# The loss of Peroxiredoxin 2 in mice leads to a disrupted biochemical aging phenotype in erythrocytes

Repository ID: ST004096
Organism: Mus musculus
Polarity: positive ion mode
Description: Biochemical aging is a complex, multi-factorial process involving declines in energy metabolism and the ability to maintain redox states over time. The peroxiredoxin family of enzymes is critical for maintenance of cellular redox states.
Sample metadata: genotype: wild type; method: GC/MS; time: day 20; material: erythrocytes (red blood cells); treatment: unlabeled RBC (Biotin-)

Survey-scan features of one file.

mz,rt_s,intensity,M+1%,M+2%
203.8,887,6.9e4,-,-
204.9,888,1.3e5,-,-
119.0,888,1.2e5,-,-
72.1,888,1.6e5,-,-
265.1,889,1.3e5,-,-
210.2,889,9.4e4,-,-
268.0,889,6.5e4,-,-
145.2,889,1.3e5,-,-
431.1,889,7.3e4,-,-
340.1,889,6.8e4,-,-
401.1,890,7.5e4,-,-
401.3,890,6.3e4,-,-
280.7,891,2.8e5,-,-
197.3,891,7.0e4,-,-
190.6,891,1.5e5,-,-
203.5,891,7.0e4,-,-
130.6,891,6.6e4,-,-
285.0,892,6.8e4,-,-
280.3,892,8.7e4,-,-
96.7,892,7.5e4,-,-
355.3,892,1.1e5,-,-
149.2,892,9.3e4,-,-
340.6,893,1.7e5,-,-
71.7,893,8.7e4,-,-
190.5,893,1.4e5,-,-
145.2,893,7.6e4,-,-
205.8,893,1.9e5,-,-
249.4,893,6.4e4,-,-
204.8,894,1.6e5,-,-
69.1,894,7.5e4,-,-
203.1,894,7.0e4,-,-
428.8,894,1.2e5,-,-
279.9,894,1.2e5,-,-
401.1,894,7.8e4,-,-
340.2,894,7.6e4,-,-
264.9,895,9.5e4,-,-
219.0,895,9.4e4,-,-
266.5,895,8.1e4,-,-
356.1,895,7.5e4,34,-
431.1,895,6.6e4,-,-
